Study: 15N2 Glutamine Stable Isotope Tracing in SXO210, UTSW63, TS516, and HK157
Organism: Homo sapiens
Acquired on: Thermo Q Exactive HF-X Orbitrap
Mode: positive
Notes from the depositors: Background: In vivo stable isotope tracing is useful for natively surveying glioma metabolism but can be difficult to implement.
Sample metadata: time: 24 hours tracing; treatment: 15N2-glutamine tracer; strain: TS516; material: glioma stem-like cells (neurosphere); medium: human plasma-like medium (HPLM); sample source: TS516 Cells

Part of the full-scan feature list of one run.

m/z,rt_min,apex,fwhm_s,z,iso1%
184.119,8.14,2.1e6,5,-,-
531.134,8.14,2.0e6,7,1,16
553.116,8.14,1.3e6,9,1,15
98.984,8.14,9.4e5,8,-,-
184.059,8.14,8.4e5,8,-,-
224.842,8.14,5.0e5,14,-,-
185.070,8.14,5.0e5,7,-,-
535.119,8.14,4.4e5,13,-,-
395.159,8.14,4.3e5,7,-,-
491.155,8.14,4.2e5,6,-,-
348.069,8.16,3.2e7,9,1,8
104.107,8.16,2.0e7,9,-,-
106.050,8.16,8.1e6,5,-,-
184.027,8.16,2.0e6,6,-,-
370.051,8.16,1.9e6,14,1,13
513.137,8.16,1.8e6,7,1,19
216.062,8.16,1.2e6,7,-,-
136.061,8.16,1.2e6,9,-,-
184.079,8.16,9.2e5,9,-,-
179.048,8.16,7.6e5,8,-,-
184.081,8.16,7.3e5,8,-,-
308.090,8.18,5.6e7,9,1,6
184.120,8.18,1.4e6,5,-,-
184.068,8.18,1.2e6,9,-,-
386.025,8.18,5.6e5,15,-,-
184.089,8.18,5.6e5,8,-,-
233.058,8.18,4.6e5,9,-,-
148.060,8.19,2.4e7,3,-,-
330.072,8.21,1.5e7,9,1,6
346.046,8.21,1.3e7,8,1,7
84.044,8.23,1.9e7,5,1,6
352.053,8.23,8.3e5,10,1,12
368.027,8.23,5.4e5,9,-,-
390.009,8.23,4.2e5,8,-,-
84.044,8.25,2.8e7,6,1,4
130.050,8.25,2.8e7,5,1,4
176.103,8.25,2.0e7,6,1,3
159.076,8.25,1.2e7,7,1,4
214.058,8.25,6.4e6,7,1,4
113.070,8.25,1.0e6,8,-,-
374.035,8.25,5.0e5,9,-,-
148.060,8.27,1.8e8,7,1,5
84.044,8.27,3.4e7,5,1,3
104.107,8.27,2.3e7,8,-,-
102.055,8.27,9.6e6,6,1,3
198.084,8.27,4.7e6,7,1,5
212.094,8.27,3.9e6,21,-,-
130.050,8.29,3.4e7,6,1,3
192.024,8.29,2.7e6,7,-,-
207.997,8.29,1.2e6,7,-,-
170.042,8.29,1.1e6,6,-,-
186.016,8.29,8.6e5,7,-,-
381.078,8.29,7.1e5,15,1,12
504.178,8.29,5.1e5,10,1,34
361.058,8.29,4.9e5,7,-,-
80.049,8.29,4.8e5,7,-,-
122.081,8.31,4.7e6,11,-,-
250.050,8.31,1.5e6,15,1,7
148.093,8.31,1.1e6,6,-,-
365.104,8.31,9.6e5,18,-,-
148.063,8.31,8.1e5,8,-,-
148.065,8.31,5.0e5,8,-,-
144.065,8.33,2.1e6,3,1,7
89.071,8.33,1.1e6,38,-,-
162.076,8.37,2.2e7,7,1,3
134.045,8.37,9.5e6,3,-,-
144.065,8.37,5.6e6,5,1,3
98.060,8.37,1.1e6,7,-,-
116.070,8.37,7.4e5,9,-,-
200.031,8.37,6.6e5,7,-,-
104.107,8.38,2.1e7,5,1,4
178.008,8.40,1.8e6,7,-,-
134.045,8.42,2.2e7,6,1,2
88.039,8.42,1.9e6,7,-,-
193.982,8.42,1.2e6,7,1,3
489.112,8.42,5.7e5,9,1,18
104.107,8.44,2.0e7,8,1,4
89.071,8.46,1.3e6,8,-,-
331.044,8.50,4.7e6,8,1,5
353.025,8.50,1.3e6,8,1,7
89.071,8.54,1.5e6,8,-,-
144.927,8.54,4.3e5,8,-,-
132.076,8.58,7.9e5,7,-,-
185.990,8.58,5.3e5,4,-,-
212.052,8.60,1.2e6,6,1,5
190.070,8.60,6.1e5,6,1,7
122.081,8.62,7.0e6,7,-,-
185.990,8.62,8.1e5,7,-,-
142.026,8.64,9.5e6,9,1,0
164.008,8.64,2.3e6,9,-,-
201.963,8.64,7.8e5,9,-,-
83.060,8.66,8.8e5,21,-,-
277.138,8.66,8.7e5,8,1,8
118.086,8.70,2.3e6,28,-,-
250.092,8.71,7.2e5,13,1,10
399.143,8.73,4.3e6,14,1,11
203.052,8.75,3.7e6,6,1,4
219.026,8.75,4.8e5,6,-,-
106.086,8.77,6.2e6,9,-,-
250.050,8.77,3.0e6,10,1,5
184.073,8.77,2.6e6,27,-,-
234.076,8.77,1.4e6,9,1,5
122.081,8.79,9.7e6,12,1,2
317.055,8.79,8.3e6,10,1,6
339.037,8.79,1.1e6,10,1,8
104.070,8.79,5.9e5,102,-,-
171.148,8.79,4.9e5,170,-,-
114.091,8.79,4.2e5,130,-,-
106.086,8.83,9.8e6,7,1,2
122.081,8.83,9.3e6,6,1,3
198.037,8.83,9.2e6,7,1,4
214.011,8.83,3.3e6,7,1,5
235.992,8.83,8.4e5,7,1,6
263.123,8.85,3.8e6,8,1,8
220.018,8.85,1.1e6,8,1,5
176.055,8.85,5.7e5,8,-,-
261.030,8.87,4.9e6,9,1,4
245.056,8.87,3.6e6,9,1,5
88.075,8.87,1.2e6,16,1,4
347.024,8.87,9.3e5,9,1,11
335.072,8.87,6.2e5,8,1,9
106.086,8.89,1.0e7,7,1,2
325.042,8.89,1.8e6,9,1,8
88.021,8.89,1.4e6,9,1,2
223.074,8.91,1.3e7,9,1,3
97.028,8.91,1.0e6,10,1,4
134.026,8.91,5.4e5,8,-,-
324.058,8.93,8.7e5,8,1,9
83.060,8.95,9.9e5,20,-,-
112.050,8.95,8.8e5,10,1,4
106.086,8.97,7.0e6,6,-,-
355.010,8.97,1.6e6,9,1,7
359.005,8.97,4.5e5,9,1,9
204.086,8.98,1.0e6,9,1,7
138.054,8.98,6.5e5,10,-,-
186.075,8.98,5.2e5,9,1,5
630.068,8.98,4.8e5,10,1,21
608.086,8.98,4.8e5,10,1,18
350.014,9.04,2.4e6,11,1,7
156.076,9.04,8.8e5,14,-,-
371.996,9.04,5.3e5,9,1,11
122.081,9.08,9.1e6,13,-,-
118.086,9.10,2.6e6,22,-,-
83.060,9.12,8.6e5,11,-,-
142.948,9.12,5.9e5,5,-,-
315.079,9.16,1.0e7,14,-,-
98.984,9.16,1.1e6,5,-,-
331.053,9.16,5.8e5,13,1,9
291.129,9.16,4.8e5,8,1,12
293.097,9.18,8.5e6,7,1,6
428.035,9.18,4.4e6,10,1,6
283.018,9.18,9.7e5,8,1,6
450.016,9.18,7.6e5,13,1,9
263.086,9.20,1.0e6,10,1,9
304.999,9.20,4.2e5,9,1,5
316.082,9.22,6.5e5,13,1,12
142.948,9.26,7.9e5,20,-,-
158.921,9.26,4.9e5,25,-,-
89.071,9.32,1.8e6,7,-,-
231.062,9.41,3.8e6,12,1,4
89.071,9.41,1.9e6,12,-,-
83.060,9.41,8.0e5,15,-,-
427.093,9.41,6.1e5,9,1,13
88.075,9.41,5.7e5,23,-,-
269.017,9.45,6.0e5,14,-,-
253.043,9.45,4.5e5,13,1,9
75.055,9.53,6.0e5,114,-,-
152.056,9.55,4.8e5,5,-,-
122.081,9.57,8.5e6,35,-,-
118.086,9.57,2.4e6,6,-,-
83.060,9.57,7.9e5,7,-,-
285.068,9.57,4.6e5,28,1,10
315.079,9.59,3.9e6,11,1,6
97.028,9.59,4.9e5,11,-,-
364.064,9.61,2.4e6,9,1,7
405.008,9.61,2.1e6,9,1,7
152.056,9.61,9.7e5,7,1,3
386.045,9.61,6.8e5,11,1,10
426.990,9.61,5.5e5,11,1,9
118.086,9.65,2.3e6,7,-,-
83.060,9.71,8.3e5,8,-,-
118.086,9.74,2.3e6,6,-,-
128.953,9.74,6.8e5,22,-,-
132.076,9.84,1.4e6,5,-,-
83.060,9.84,7.9e5,9,-,-
147.076,9.84,6.8e5,5,-,-
90.091,9.96,1.1e6,25,1,3
250.050,9.96,7.4e5,34,-,-
635.138,9.96,5.1e5,11,1,19
613.157,9.98,1.9e6,9,1,20
508.001,9.98,1.4e6,12,1,10
315.078,9.98,4.4e5,11,1,11
122.081,10.00,8.3e6,6,-,-
83.060,10.00,7.3e5,5,-,-
89.071,10.10,1.7e6,8,-,-
128.953,10.10,6.4e5,9,-,-
122.081,10.14,8.1e6,6,-,-
88.075,10.14,5.9e5,96,-,-
118.086,10.16,2.6e6,16,-,-
89.071,10.16,2.0e6,20,-,-
